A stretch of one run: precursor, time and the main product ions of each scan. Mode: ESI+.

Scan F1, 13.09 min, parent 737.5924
| m/z | rel. int. |
|---|---|
| 117.0915 | 1 |
| 175.1339 | 1 |
| 636.4493 | 1 |
| 734.8304 | 4 |
| 735.1628 | 3 |
| 735.4966 | 3 |
| 735.8324 | 1 |
| 737.5927 | 100 |

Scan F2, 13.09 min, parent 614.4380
| m/z | rel. int. |
|---|---|
| 123.0413 | 1 |
| 217.1049 | 1 |
| 253.1010 | 1 |
| 283.2635 | 1 |
| 312.3018 | 1 |
| 479.3276 | 4 |
| 480.3216 | 1 |
| 594.5821 | 1 |
| 595.5851 | 1 |
| 609.7579 | 1 |
| 611.2770 | 1 |
| 611.3345 | 1 |
| 611.8977 | 1 |
| 612.2880 | 1 |
| 612.4257 | 1 |
| 614.4389 | 100 |

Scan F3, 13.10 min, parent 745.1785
| m/z | rel. int. |
|---|---|
| 117.0924 | 1 |
| 186.1230 | 1 |
| 480.3324 | 1 |
| 620.4382 | 1 |
| 674.6071 | 1 |
| 675.6157 | 1 |
| 720.4847 | 1 |
| 725.1670 | 1 |
| 725.4951 | 3 |
| 725.8330 | 3 |
| 726.1618 | 1 |
| 726.4984 | 1 |
| 741.6027 | 1 |
| 742.0011 | 1 |
| 742.5224 | 1 |
| 743.4214 | 1 |
| 743.4993 | 3 |
| 745.1790 | 100 |

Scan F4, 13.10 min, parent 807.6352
| m/z | rel. int. |
|---|---|
| 524.2418 | 1 |
| 526.2509 | 2 |
| 620.4363 | 1 |
| 746.4639 | 1 |
| 787.8549 | 1 |
| 788.2079 | 2 |
| 788.5472 | 1 |
| 803.5428 | 3 |
| 803.8855 | 8 |
| 804.2166 | 7 |
| 804.4809 | 4 |
| 804.5419 | 2 |
| 804.8733 | 1 |
| 805.0486 | 2 |
| 805.4790 | 2 |
| 805.5729 | 1 |
| 805.6219 | 1 |
| 807.6348 | 100 |

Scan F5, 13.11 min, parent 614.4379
| m/z | rel. int. |
|---|---|
| 163.0760 | 1 |
| 175.1351 | 1 |
| 195.0987 | 1 |
| 216.9250 | 1 |
| 217.1047 | 1 |
| 283.2684 | 2 |
| 311.2950 | 2 |
| 479.3263 | 4 |
| 594.5836 | 2 |
| 611.2640 | 1 |
| 611.3296 | 1 |
| 611.3746 | 1 |
| 612.0483 | 1 |
| 614.4369 | 100 |

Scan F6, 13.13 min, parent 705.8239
| m/z | rel. int. |
|---|---|
| 167.9804 | 4 |
| 225.2233 | 5 |
| 263.2361 | 3 |
| 299.2607 | 2 |
| 340.3216 | 12 |
| 401.2065 | 6 |
| 466.2293 | 4 |
| 548.5441 | 4 |
| 561.4882 | 38 |
| 562.4902 | 26 |
| 563.4943 | 7 |
| 564.5314 | 2 |
| 566.5515 | 100 |
| 567.5522 | 34 |
| 568.5592 | 5 |
| 703.4735 | 3 |
| 703.5042 | 4 |
| 705.8226 | 31 |

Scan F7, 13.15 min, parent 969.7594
| m/z | rel. int. |
|---|---|
| 311.2948 | 1 |
| 312.2960 | 1 |
| 842.5216 | 1 |
| 968.1917 | 1 |
| 969.7598 | 100 |

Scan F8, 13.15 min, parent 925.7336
| m/z | rel. int. |
|---|---|
| 269.2601 | 1 |
| 283.2569 | 1 |
| 297.2755 | 1 |
| 311.2988 | 1 |
| 312.2963 | 1 |
| 731.3456 | 1 |
| 842.5088 | 1 |
| 856.5101 | 1 |
| 921.7191 | 1 |
| 922.7020 | 1 |
| 923.5898 | 2 |
| 923.7050 | 1 |
| 924.0735 | 1 |
| 925.7340 | 100 |

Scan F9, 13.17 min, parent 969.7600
| m/z | rel. int. |
|---|---|
| 158.9656 | 2 |
| 226.9518 | 7 |
| 294.9368 | 1 |
| 297.2761 | 1 |
| 311.2958 | 2 |
| 312.2988 | 1 |
| 336.9310 | 1 |
| 362.9273 | 5 |
| 430.9118 | 4 |
| 566.8845 | 2 |
| 842.5234 | 1 |
| 900.4797 | 1 |
| 966.8087 | 1 |
| 967.5321 | 1 |
| 967.6011 | 1 |
| 967.7557 | 1 |
| 967.8428 | 1 |
| 969.7596 | 100 |

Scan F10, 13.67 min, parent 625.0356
| m/z | rel. int. |
|---|---|
| 331.9530 | 1 |
| 393.9705 | 2 |
| 413.9774 | 1 |
| 415.9733 | 1 |
| 455.9879 | 2 |
| 475.9943 | 2 |
| 477.9893 | 4 |
| 540.0064 | 12 |
| 541.0079 | 1 |
| 558.0175 | 4 |
| 622.0288 | 100 |
| 623.0316 | 17 |

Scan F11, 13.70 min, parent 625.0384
| m/z | rel. int. |
|---|---|
| 331.9544 | 1 |
| 393.9714 | 3 |
| 413.9776 | 1 |
| 415.9725 | 1 |
| 455.9876 | 2 |
| 475.9953 | 2 |
| 477.9897 | 5 |
| 540.0067 | 12 |
| 541.0093 | 1 |
| 558.0176 | 4 |
| 622.0289 | 100 |
| 623.0322 | 17 |

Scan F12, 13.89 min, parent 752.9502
| m/z | rel. int. |
|---|---|
| 129.0520 | 100 |
| 130.0558 | 6 |
| 540.0115 | 10 |
| 602.0223 | 6 |
| 644.0121 | 5 |
| 711.9174 | 5 |
| 729.9110 | 8 |
| 729.9402 | 10 |
| 731.9284 | 8 |

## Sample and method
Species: Homo sapiens
Mass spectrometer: maXis
Preparation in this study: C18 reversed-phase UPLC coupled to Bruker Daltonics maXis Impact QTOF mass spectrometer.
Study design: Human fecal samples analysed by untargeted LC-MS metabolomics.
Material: feces
Method: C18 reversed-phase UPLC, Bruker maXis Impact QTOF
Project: ONR - Human- QTOF
